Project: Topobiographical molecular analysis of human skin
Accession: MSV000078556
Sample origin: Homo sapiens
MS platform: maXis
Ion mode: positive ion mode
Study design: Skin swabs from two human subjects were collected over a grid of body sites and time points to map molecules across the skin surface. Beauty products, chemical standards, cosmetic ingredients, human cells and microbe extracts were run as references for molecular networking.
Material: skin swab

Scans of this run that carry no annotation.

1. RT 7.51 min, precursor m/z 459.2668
# Main peaks, above 15% of base peak
145.117 175.013 319.127 320.132 415.182 457.344
# Other peaks, below 15%
149.068 163.076 193.021 219.040 263.060 368.697 439.280 457.256

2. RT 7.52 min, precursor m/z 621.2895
# Main peaks, above 15% of base peak
95.084 105.032 111.041 112.047 136.049 159.074 177.089 233.075 234.089 265.167 378.198 379.195 417.189 605.380

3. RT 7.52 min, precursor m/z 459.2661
# Main peaks, above 15% of base peak
145.121 175.012 319.129 457.352
# Other peaks, below 15%
93.071 201.033 215.021 241.074 246.058 251.049 263.067 320.129 411.359 457.245

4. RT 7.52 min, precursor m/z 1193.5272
# Main peaks, above 15% of base peak
273.027 413.184 414.188 803.379 804.380
# Other peaks, below 15%
177.089 201.108 255.161 273.168 274.029 415.186 777.399 805.385 806.380

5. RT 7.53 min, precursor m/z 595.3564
# Main peaks, above 15% of base peak
105.030 161.142 173.125 177.087 177.119 189.111 190.115 337.147 349.904 377.193 400.366 403.180 477.287 512.321

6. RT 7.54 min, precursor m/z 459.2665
# Main peaks, above 15% of base peak
145.121 175.014 319.128 320.132 457.253
# Other peaks, below 15%
146.125 176.017 193.021 219.028 263.066 305.240 415.197 456.338 457.332

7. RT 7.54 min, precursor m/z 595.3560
# Main peaks, above 15% of base peak
93.894 105.033 107.090 146.095 177.090 188.103 277.182 288.919 349.239 372.231 377.192 377.266 381.351 554.249

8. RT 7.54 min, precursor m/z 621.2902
# Main peaks, above 15% of base peak
105.031 111.040 145.104 172.106 177.088 233.078 263.125 321.110 338.386 378.204 379.197 481.165 618.292 618.447

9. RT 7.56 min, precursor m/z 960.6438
# Main peaks, above 15% of base peak
309.276 310.280
# Other peaks, below 15%
107.964 133.083 139.078 146.093 195.799 247.235 251.211 312.293 430.754 943.651 944.662 958.005

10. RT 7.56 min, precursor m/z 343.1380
# Main peaks, above 15% of base peak
105.031 163.073 164.077
# Other peaks, below 15%
327.070 329.251 341.274

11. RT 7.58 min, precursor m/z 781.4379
# Main peaks, above 15% of base peak
251.044 252.048 391.199 778.544
# Other peaks, below 15%
133.084 213.163 215.019 233.172 243.156 392.205 455.350 500.421 541.018 710.418

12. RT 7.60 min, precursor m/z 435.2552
# Main peaks, above 15% of base peak
105.033 177.089 313.236
# Other peaks, below 15%
101.058 111.042 123.041 129.053 145.123 178.090 201.108 251.041 252.052 255.191 314.237

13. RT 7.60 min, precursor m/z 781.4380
# Main peaks, above 15% of base peak
111.041 133.085 166.088 175.090 221.138 233.177 251.043 385.748 389.188 393.143 416.237 509.306 597.278 779.510

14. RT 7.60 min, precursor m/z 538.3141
# Main peaks, above 15% of base peak
105.032 177.089 199.167 200.168 377.195
# Other peaks, below 15%
123.042 178.094 201.170 309.275 378.198 385.115 399.269 522.309 535.340

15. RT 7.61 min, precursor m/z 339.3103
# Main peaks, above 15% of base peak
321.311 337.101
# Other peaks, below 15%
91.052 95.085 109.100 137.129 142.128 163.073 167.142 181.156 193.190 195.173 303.303 304.304

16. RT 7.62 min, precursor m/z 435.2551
# Main peaks, above 15% of base peak
105.031 177.089 178.094 313.234
# Other peaks, below 15%
123.041 129.053 147.063 153.063 156.872 195.093 251.043 252.048 314.233 413.295

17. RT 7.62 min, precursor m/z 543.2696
# Main peaks, above 15% of base peak
135.082 141.112 145.120 243.098 385.118 386.115 387.208 388.207 399.289 403.132 525.276 527.367 540.403 541.365

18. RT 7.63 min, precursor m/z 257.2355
# Main peaks, above 15% of base peak
98.105 103.074 109.098 111.077 117.091 121.098 125.094 131.103 139.110 145.121 153.127 163.147 173.152 187.167

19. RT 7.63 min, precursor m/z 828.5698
# Main peaks, above 15% of base peak
309.276 310.278 811.579 812.571
# Other peaks, below 15%
133.083 232.933 233.172 251.044 369.227 471.344 505.312 513.230 516.768 825.970

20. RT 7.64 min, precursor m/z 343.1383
# Main peaks, above 15% of base peak
105.031 163.073 164.076
# Other peaks, below 15%
106.036 165.077 298.939

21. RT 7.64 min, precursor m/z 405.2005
# Main peaks, above 15% of base peak
251.045
# Other peaks, below 15%
152.062 153.068 233.033 252.047

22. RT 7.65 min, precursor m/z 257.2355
# Main peaks, above 15% of base peak
97.129 103.107 107.115 117.127 121.139 125.170 131.145 135.158 139.152 159.188 173.208 177.217 187.224 201.237

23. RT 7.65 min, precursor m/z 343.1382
# Main peaks, above 15% of base peak
105.065 163.126
# Other peaks, below 15%
111.114 164.130 165.130 195.177 227.237 240.299 327.182 341.320

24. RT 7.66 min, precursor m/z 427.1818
# Main peaks, above 15% of base peak
109.139 222.178 235.240 237.294 251.269 269.145 273.114 274.115 291.129 348.818 411.495 424.335 425.385 425.416

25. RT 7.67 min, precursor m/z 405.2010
# Main peaks, above 15% of base peak
251.203
# Other peaks, below 15%
152.155 153.164 215.160 233.181 252.205 253.207

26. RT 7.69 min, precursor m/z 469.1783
# Main peaks, above 15% of base peak
105.099 123.119 177.201 257.228 275.252 361.322 379.340 427.467 457.466
# Other peaks, below 15%
167.107 183.216 201.237 239.205 428.477

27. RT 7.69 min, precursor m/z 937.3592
# Main peaks, above 15% of base peak
105.093 177.201 233.211 262.298 317.055 338.362 366.413 377.433 462.229 478.987 479.146 592.449 623.120 922.155

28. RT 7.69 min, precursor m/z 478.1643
# Main peaks, above 15% of base peak
105.099 177.201 178.206 215.152
# Other peaks, below 15%
106.104 111.110 123.119 128.159 236.154 342.277 351.298 430.098 459.667 459.722

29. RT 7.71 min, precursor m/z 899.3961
# Main peaks, above 15% of base peak
105.065 111.077 177.145 178.148 377.313 577.482 578.483
# Other peaks, below 15%
123.083 183.156 378.317 379.325 705.567 777.646 778.647

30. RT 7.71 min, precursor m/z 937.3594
# Main peaks, above 15% of base peak
133.132 184.126 199.189 202.175 204.216 246.170 317.791 552.156 614.254 711.671 717.183 745.977 867.812 934.853

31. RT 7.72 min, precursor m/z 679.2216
# Main peaks, above 15% of base peak
337.103 365.134 366.137
# Other peaks, below 15%
133.083 338.106 367.142 677.437

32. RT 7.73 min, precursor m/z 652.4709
# Main peaks, above 15% of base peak
337.102 338.106
# Other peaks, below 15%
125.090 133.085 166.093 309.277 325.162 339.106 365.130 399.234 415.235 467.314 502.331 635.467

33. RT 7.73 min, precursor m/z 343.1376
# Main peaks, above 15% of base peak
105.031 163.073 164.076
# Other peaks, below 15%
109.097 138.989 185.113 209.159 210.155 222.161 249.164 281.072 284.283 289.142 341.261

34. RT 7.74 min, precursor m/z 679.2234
# Main peaks, above 15% of base peak
337.103 365.134 366.136
# Other peaks, below 15%
102.067 133.081 177.109 284.300 338.106 677.418

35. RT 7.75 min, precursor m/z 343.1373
# Main peaks, above 15% of base peak
105.032 163.074 164.079
# Other peaks, below 15%
106.035

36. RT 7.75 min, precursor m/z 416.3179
# Main peaks, above 15% of base peak
125.057 143.069 239.233 381.298 382.297 399.307 401.215
# Other peaks, below 15%
109.099 171.132 261.271 383.302 396.420 397.432 402.220

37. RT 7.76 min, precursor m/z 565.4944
# Main peaks, above 15% of base peak
247.238 265.250 266.254 283.260 309.276
# Other peaks, below 15%
97.066 107.086 109.097 149.132 167.146 185.149 199.168 284.262 547.503

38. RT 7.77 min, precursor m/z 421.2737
# Main peaks, above 15% of base peak
153.069 251.044
# Other peaks, below 15%
121.098 145.097 152.057 171.136 175.018 175.145 195.120 251.233 252.047 269.048 309.162 419.324

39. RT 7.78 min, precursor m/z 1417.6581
# Main peaks, above 15% of base peak
111.044 177.089 201.111 255.154 377.197 401.215 402.222 945.430 999.486 1412.741 1413.767 1414.765 1415.761 1415.779

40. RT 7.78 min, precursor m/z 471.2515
# Main peaks, above 15% of base peak
145.126 173.127 175.095 199.126 228.182 232.124 235.166 287.167 319.133 342.274 351.199 390.856 454.364 469.364

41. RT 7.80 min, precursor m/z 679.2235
# Main peaks, above 15% of base peak
337.102 365.133 366.136
# Other peaks, below 15%
338.106

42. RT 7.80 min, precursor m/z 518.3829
# Main peaks, above 15% of base peak
177.088 178.092 227.126 245.136 246.139 313.271 314.272 483.366
# Other peaks, below 15%
105.030 243.118 315.275 481.352 484.373 515.354

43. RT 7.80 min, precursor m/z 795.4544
# Main peaks, above 15% of base peak
95.085 184.068 195.142 249.170 251.054 254.138 299.727 351.192 457.269 523.293 670.356 774.514 791.555 793.570

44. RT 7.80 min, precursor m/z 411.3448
# Main peaks, above 15% of base peak
95.081 105.034 105.067 107.046 127.079 131.086 133.097 191.180 245.092 284.247 311.190 358.235 378.194 396.418

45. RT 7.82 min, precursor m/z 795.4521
# Main peaks, above 15% of base peak
111.042 117.089 129.048 133.084 175.095 177.088 177.108 209.153 265.164 337.101 435.297 523.282 577.299 669.348

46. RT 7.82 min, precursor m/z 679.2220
# Main peaks, above 15% of base peak
337.102 365.135 366.138
# Other peaks, below 15%
338.105

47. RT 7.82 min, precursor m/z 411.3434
# Main peaks, above 15% of base peak
101.059 105.033 119.082 121.100 131.088 184.124 201.132 207.225 209.078 251.044 252.053 282.092 309.249 377.208

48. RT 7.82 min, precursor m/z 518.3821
# Main peaks, above 15% of base peak
105.033 177.091 227.126 228.127 243.120 245.136 313.271 481.346 482.356 483.364 484.366
# Other peaks, below 15%
235.083 246.139 507.504

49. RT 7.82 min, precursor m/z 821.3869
# Main peaks, above 15% of base peak
105.032 106.035 117.089 133.084 177.089 337.112 365.128 441.261 477.249 599.281 600.290 617.291 618.291 682.272

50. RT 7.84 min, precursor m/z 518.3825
# Main peaks, above 15% of base peak
227.126 245.135 313.270 483.366 484.370
# Other peaks, below 15%
105.032 107.084 125.095 177.090 228.127 243.117 246.137 314.274 485.371

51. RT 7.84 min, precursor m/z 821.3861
# Main peaks, above 15% of base peak
130.056 177.087 199.122 201.112 305.077 345.129 365.131 366.139 579.302 599.280 600.280 617.289 618.297 681.251

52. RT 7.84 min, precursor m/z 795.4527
# Main peaks, above 15% of base peak
117.086 129.057 157.123 161.114 177.089 231.129 422.753 457.230 495.303 523.278 577.299 669.349 670.339 793.567

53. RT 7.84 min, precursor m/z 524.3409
# Main peaks, above 15% of base peak
109.099 119.082 131.070 150.094 171.099 186.913 231.059 245.138 459.274 484.310 486.373 509.387 521.206 522.212

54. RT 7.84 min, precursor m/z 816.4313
# Main peaks, above 15% of base peak
105.032 111.041 177.089 178.091 201.111 377.193 495.259 577.301 578.305 599.281 605.343 617.291 799.440 800.439

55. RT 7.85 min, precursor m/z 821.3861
# Main peaks, above 15% of base peak
105.031 177.088 178.092 255.157 295.150 305.072 365.134 495.261 578.304 579.304 599.280 600.289 617.289 618.293

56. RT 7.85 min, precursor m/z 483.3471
# Main peaks, above 15% of base peak
107.066 113.093 141.112 142.107 171.098 174.076 183.957 190.118 239.142 239.236 364.706 422.802 423.142 436.370

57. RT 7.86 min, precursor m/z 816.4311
# Main peaks, above 15% of base peak
105.032 111.044 177.089 577.299 578.302 799.436
# Other peaks, below 15%
123.044 377.194 471.268 472.276 599.282 605.343 617.289 800.439

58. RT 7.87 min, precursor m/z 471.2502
# Main peaks, above 15% of base peak
313.269 455.371
# Other peaks, below 15%
217.142 218.140 231.177 239.243 240.234 331.278 359.297 385.240 433.335 450.417 456.379 469.301

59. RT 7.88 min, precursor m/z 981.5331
# Main peaks, above 15% of base peak
129.050 245.076 290.211 377.208 437.203 495.290 496.377 510.383 563.339 655.333 855.452 911.520 978.609 978.707

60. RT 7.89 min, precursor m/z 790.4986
# Main peaks, above 15% of base peak
101.058 111.042 129.053 233.173 341.265 365.132 429.240 449.322 541.374 629.353 755.489 756.490 773.498 774.505

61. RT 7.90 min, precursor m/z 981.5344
# Main peaks, above 15% of base peak
353.214 441.211 495.297 497.459 537.378 565.374 577.388 655.316 749.427 763.455 764.462 855.428 976.614 978.623

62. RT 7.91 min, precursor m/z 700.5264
# Main peaks, above 15% of base peak
163.073 337.102 338.106
# Other peaks, below 15%
105.032 133.088 177.108 265.167 341.219 343.150 365.128 377.192 378.194 683.524 684.539

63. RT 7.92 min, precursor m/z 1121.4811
# Main peaks, above 15% of base peak
105.034 161.132 165.100 177.087 255.161 256.161 545.239 599.282 745.341 746.333 799.384 999.501 1117.589 1119.512

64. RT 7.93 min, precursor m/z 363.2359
# Main peaks, above 15% of base peak
105.032 149.021 163.073 164.077
# Other peaks, below 15%
121.028 133.083 142.093 149.086 150.026 165.080 243.095 265.142 266.140 327.216

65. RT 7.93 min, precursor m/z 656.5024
# Main peaks, above 15% of base peak
106.996 111.043 163.076 175.132 177.092 205.985 257.142 273.047 294.191 313.161 397.225 425.382 639.503 654.457

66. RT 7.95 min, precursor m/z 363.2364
# Main peaks, above 15% of base peak
105.032 149.021 163.074 164.077
# Other peaks, below 15%
106.035 107.043 121.025 135.169 150.028 151.039 167.033 243.093 265.143 340.100

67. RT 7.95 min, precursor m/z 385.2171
# Main peaks, above 15% of base peak
95.049 121.100 133.096 148.121 191.153 199.152 231.168 313.287 347.213 351.312 361.026 367.331 368.340 383.268

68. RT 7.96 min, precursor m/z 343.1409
# Main peaks, above 15% of base peak
105.033 163.074
# Other peaks, below 15%
105.059 125.132 139.151 162.097 163.119 164.078 195.065 239.122 297.741 327.072 333.710 341.266

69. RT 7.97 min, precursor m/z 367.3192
# Main peaks, above 15% of base peak
365.134
# Other peaks, below 15%
133.102 145.098 243.097

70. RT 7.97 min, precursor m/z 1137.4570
# Main peaks, above 15% of base peak
105.035 177.087 180.017 218.109 282.213 307.264 310.282 323.243 417.201 479.288 586.241 748.536 992.120 1135.740

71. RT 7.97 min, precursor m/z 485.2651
# Main peaks, above 15% of base peak
125.092 135.114 141.111 177.091 205.121 222.162 225.147 255.134 263.122 355.209 385.330 453.354 465.375 468.894

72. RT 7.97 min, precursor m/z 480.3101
# Main peaks, above 15% of base peak
105.030 177.090 178.095
# Other peaks, below 15%
123.045 129.053 141.108 149.071 191.109 239.148 269.206 341.266 463.300

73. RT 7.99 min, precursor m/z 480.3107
# Main peaks, above 15% of base peak
177.089
# Other peaks, below 15%
105.032 178.093 269.209 341.268

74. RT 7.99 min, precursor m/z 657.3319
# Main peaks, above 15% of base peak
105.032 177.089 178.092 179.092 201.108 313.233 314.242 377.197 378.201 514.348 545.235
# Other peaks, below 15%
227.126 379.192 625.422

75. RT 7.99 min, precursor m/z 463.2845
# Main peaks, above 15% of base peak
105.033 177.089 341.263
# Other peaks, below 15%
129.052 178.093

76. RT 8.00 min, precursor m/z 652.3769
# Main peaks, above 15% of base peak
105.032 177.089 313.235 337.102 377.194
# Other peaks, below 15%
111.042 178.092 201.111 314.240 338.102 378.199 505.236 513.340 635.378

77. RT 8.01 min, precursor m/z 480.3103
# Main peaks, above 15% of base peak
177.089
# Other peaks, below 15%
105.032 129.053 178.091 269.209 341.267 463.300

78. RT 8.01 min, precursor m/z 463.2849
# Main peaks, above 15% of base peak
105.032 177.089 178.092
# Other peaks, below 15%
111.040 129.051 269.206 341.263

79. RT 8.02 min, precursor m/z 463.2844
# Main peaks, above 15% of base peak
105.032 177.089
# Other peaks, below 15%
178.093 269.208 341.265

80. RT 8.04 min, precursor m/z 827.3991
# Main peaks, above 15% of base peak
485.284 486.289
# Other peaks, below 15%
177.087 365.133 487.291

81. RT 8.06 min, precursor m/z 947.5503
# Main peaks, above 15% of base peak
485.284 486.287
# Other peaks, below 15%
173.149 185.083 189.152 321.191 347.239 369.319 487.285 488.296 505.343 521.202 655.424 943.553

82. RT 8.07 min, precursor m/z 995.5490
# Main peaks, above 15% of base peak
115.070 175.136 346.784 437.211 455.222 485.282 533.373 549.346 617.297 655.322 669.340 871.443 909.519 993.487

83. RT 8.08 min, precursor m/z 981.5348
# Main peaks, above 15% of base peak
341.265 441.208 509.304 563.350 641.310 642.317 695.363 697.369 709.413 710.406 763.461 765.451 977.720 978.627

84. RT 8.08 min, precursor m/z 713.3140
# Main peaks, above 15% of base peak
105.032 161.109 177.091 196.994 227.168 337.102 365.136 377.194 439.221 558.855 563.075 577.283 692.390 701.096

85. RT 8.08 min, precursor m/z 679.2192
# Main peaks, above 15% of base peak
337.103 365.134 366.136
# Other peaks, below 15%
253.073 338.106 367.148 677.425

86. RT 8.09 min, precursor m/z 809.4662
# Main peaks, above 15% of base peak
159.109 215.112 219.096 305.864 453.350 468.524 491.275 509.316 566.358 683.348 684.370 723.428 759.536 807.510

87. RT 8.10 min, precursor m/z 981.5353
# Main peaks, above 15% of base peak
183.102 201.111 273.168 341.262 342.271 473.347 499.314 509.310 563.354 577.331 641.310 709.420 763.449 977.621

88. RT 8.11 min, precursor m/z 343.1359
# Main peaks, above 15% of base peak
105.033 163.073
# Other peaks, below 15%
101.023 106.037 123.046 149.092 163.144 164.075 164.144 201.041 203.175 240.125 341.164 341.256

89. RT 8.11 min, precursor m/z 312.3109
# Main peaks, above 15% of base peak
92.904 105.030 149.058 209.117 270.183 270.850 285.133 303.210 310.129 310.313
# Other peaks, below 15%
95.096 109.099 123.081 195.096

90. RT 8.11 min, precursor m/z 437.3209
# Main peaks, above 15% of base peak
98.987 119.084 133.090 159.116 161.130 166.034 171.114 173.092 184.119 187.146 213.125 221.137 231.131 311.241

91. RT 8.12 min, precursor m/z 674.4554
# Main peaks, above 15% of base peak
213.110 227.124 337.102 365.132 383.201 384.209 401.217 402.215 469.347 470.361 639.445 640.448 671.371 672.379
